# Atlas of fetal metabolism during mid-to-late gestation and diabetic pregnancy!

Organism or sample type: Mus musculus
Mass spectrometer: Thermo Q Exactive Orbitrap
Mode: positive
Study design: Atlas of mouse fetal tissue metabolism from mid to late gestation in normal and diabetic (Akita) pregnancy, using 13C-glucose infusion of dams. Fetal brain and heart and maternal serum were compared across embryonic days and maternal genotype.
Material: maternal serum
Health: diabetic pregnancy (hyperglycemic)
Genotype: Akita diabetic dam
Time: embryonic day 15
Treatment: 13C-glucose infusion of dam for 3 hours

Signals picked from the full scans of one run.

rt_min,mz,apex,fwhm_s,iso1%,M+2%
21.09,212.014,3.3e4,22,-,-
21.09,178.873,2.3e4,53,-,-
21.09,278.911,1.1e4,110,-,-
21.09,96.928,8.6e3,71,-,-
21.09,476.793,6.6e3,74,-,-
21.09,276.830,6.3e3,35,-,-
21.09,338.876,4.8e3,67,-,-
21.09,218.859,4.8e3,46,-,-
21.09,198.148,4.3e3,77,-,-
21.15,176.875,1.1e5,53,-,-
21.15,188.175,4.8e4,102,10,-
21.15,212.062,4.0e4,49,-,-
21.15,394.844,1.9e4,64,-,-
21.15,172.919,1.3e4,60,-,-
21.15,316.867,9.8e3,78,-,-
21.15,157.979,8.6e3,92,-,-
21.15,294.885,6.9e3,42,-,-
21.15,232.164,4.6e3,53,-,-
21.21,234.922,1.8e4,81,-,-
21.21,158.921,1.8e4,99,-,-
21.21,196.877,1.3e4,64,-,-
21.21,212.053,1.1e4,25,-,-
21.21,182.948,6.7e3,99,-,-
21.21,211.067,5.3e3,63,-,-
21.21,371.988,5.3e3,42,-,-
21.21,351.130,4.7e3,60,-,-
21.21,470.786,4.7e3,32,-,-
21.27,356.888,2.3e4,88,-,-
21.27,211.956,2.2e4,77,-,-
21.27,378.870,1.8e4,247,-,-
21.27,454.811,1.5e4,70,-,-
21.27,212.940,1.3e4,77,-,-
21.27,372.862,1.1e4,53,-,-
21.27,406.849,9.5e3,49,-,-
21.27,212.074,8.3e3,70,-,-
21.27,174.895,7.1e3,57,-,-
21.27,144.043,6.5e3,280,-,-
21.27,250.896,6.2e3,28,-,-
21.27,410.817,5.4e3,32,-,-
21.27,291.930,5.3e3,42,-,-
21.27,194.942,4.8e3,56,-,-
21.27,556.803,4.5e3,24,-,-
21.33,289.933,3.6e4,77,-,-
21.33,312.899,2.4e4,77,-,-
21.33,235.956,1.4e4,81,-,-
21.33,218.042,1.2e4,249,-,-
21.33,328.873,7.9e3,42,-,-
21.33,238.919,4.6e3,46,-,-
21.33,137.025,4.3e3,25,-,-
21.33,187.132,4.0e3,39,-,-
21.38,171.112,3.4e5,96,-,-
21.38,290.917,1.8e4,70,-,-
21.38,313.932,8.4e3,90,-,-
21.38,316.896,7.0e3,77,-,-
21.38,210.071,5.4e3,91,-,-
21.38,294.901,5.3e3,53,-,-
21.38,219.026,4.7e3,42,-,-
21.44,212.012,3.8e4,35,-,-
21.44,142.026,2.6e4,231,-,-
21.44,450.839,8.8e3,53,-,-
21.44,171.088,5.6e3,98,-,-
21.44,279.092,5.5e3,190,-,-
21.44,216.924,5.4e3,74,-,-
21.44,118.052,5.3e3,46,-,-
21.44,472.820,5.3e3,46,-,-
21.50,188.024,5.6e3,108,-,-
21.56,390.875,2.4e4,87,-,-
21.56,438.837,1.9e4,153,-,-
21.56,416.853,6.0e3,66,-,-
21.56,540.829,5.7e3,88,-,-
21.56,189.122,3.9e3,60,-,-
21.62,212.129,4.3e4,28,-,-
21.62,367.910,2.4e4,77,-,-
21.62,391.909,6.9e3,69,-,-
21.62,143.070,4.9e3,101,-,-
21.62,298.898,4.8e3,35,-,-
21.62,180.101,3.8e3,28,-,-
21.68,434.865,2.3e4,91,-,-
21.68,394.873,9.6e3,80,-,-
21.68,198.112,3.8e3,35,-,-
21.73,554.811,7.0e3,80,-,-
21.73,118.120,5.1e3,119,-,-
21.79,120.023,2.0e4,294,-,-
21.79,468.853,9.1e3,113,-,-
21.79,368.893,5.0e3,49,-,-
21.79,315.148,3.9e3,24,-,-
21.85,163.029,2.4e4,301,-,-
21.85,125.096,4.1e3,55,-,-
21.91,118.051,5.4e3,269,-,-
21.91,463.145,4.2e3,31,-,-
21.97,212.175,4.0e4,42,-,-
22.02,277.968,7.5e3,59,-,-
22.02,138.070,7.2e3,212,-,-
22.02,552.834,7.0e3,79,-,-
22.02,141.127,4.3e3,59,-,-
22.02,206.102,3.8e3,28,-,-
22.08,300.922,1.9e4,86,-,-
22.08,139.029,1.4e4,230,-,-
22.08,212.074,7.0e3,28,-,-
22.08,152.070,5.2e3,108,-,-
